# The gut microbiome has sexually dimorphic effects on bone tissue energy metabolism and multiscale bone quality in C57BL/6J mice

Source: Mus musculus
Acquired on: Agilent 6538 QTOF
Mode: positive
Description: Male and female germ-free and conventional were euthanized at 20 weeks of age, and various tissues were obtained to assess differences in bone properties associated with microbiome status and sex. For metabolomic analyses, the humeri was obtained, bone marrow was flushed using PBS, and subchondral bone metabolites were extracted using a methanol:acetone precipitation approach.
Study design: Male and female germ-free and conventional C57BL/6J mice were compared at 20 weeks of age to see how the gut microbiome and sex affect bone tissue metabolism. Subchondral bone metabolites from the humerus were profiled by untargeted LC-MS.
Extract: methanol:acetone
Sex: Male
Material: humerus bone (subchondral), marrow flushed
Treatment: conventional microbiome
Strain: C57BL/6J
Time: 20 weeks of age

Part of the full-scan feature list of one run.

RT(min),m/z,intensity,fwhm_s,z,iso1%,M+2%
3.57,222.864,5.0e3,30,-,-,-
3.60,627.265,6.8e3,12,-,-,-
3.62,288.765,5.3e3,14,-,-,-
3.62,270.792,4.4e3,11,-,-,-
3.62,430.685,3.4e3,8,-,-,-
3.64,286.765,3.3e3,12,-,-,-
3.64,414.712,2.9e3,11,-,-,-
3.64,637.295,2.9e3,11,-,-,-
3.64,598.612,2.5e3,10,-,-,-
3.66,240.834,2.9e3,10,-,-,-
3.66,290.760,2.6e3,10,-,-,-
3.69,116.887,6.0e3,25,-,-,-
3.71,304.735,3.5e3,7,-,-,-
3.75,104.676,5.2e3,25,-,-,-
3.75,238.836,4.5e3,23,-,-,-
3.75,104.751,4.2e3,16,-,-,-
3.75,188.031,4.1e3,7,-,-,-
3.78,104.609,6.6e3,15,-,-,-
3.78,104.630,6.2e3,18,-,-,-
3.78,104.698,5.5e3,15,-,-,-
3.78,104.758,4.7e3,14,-,-,-
3.78,104.872,3.0e3,11,-,-,-
3.78,424.737,2.8e3,5,-,-,-
3.80,104.669,6.1e3,10,-,-,-
3.80,105.179,4.2e3,12,-,-,-
3.80,594.340,4.0e3,10,-,-,-
3.80,1169.666,3.2e3,10,-,-,-
3.82,178.140,3.0e3,15,-,-,-
3.87,681.323,6.2e3,8,-,-,-
3.87,264.839,5.5e3,14,-,-,-
3.87,134.028,3.7e3,19,-,-,-
3.89,184.089,5.2e3,15,-,-,-
3.89,671.292,3.8e3,10,-,-,-
3.89,242.001,3.3e3,10,-,-,-
3.89,434.765,2.6e3,16,-,-,-
3.91,266.840,3.1e3,19,-,-,-
3.94,250.862,4.3e3,15,-,-,-
3.94,106.948,4.1e3,8,-,-,-
3.94,608.369,4.1e3,10,-,-,-
3.94,229.149,3.8e3,12,-,-,-
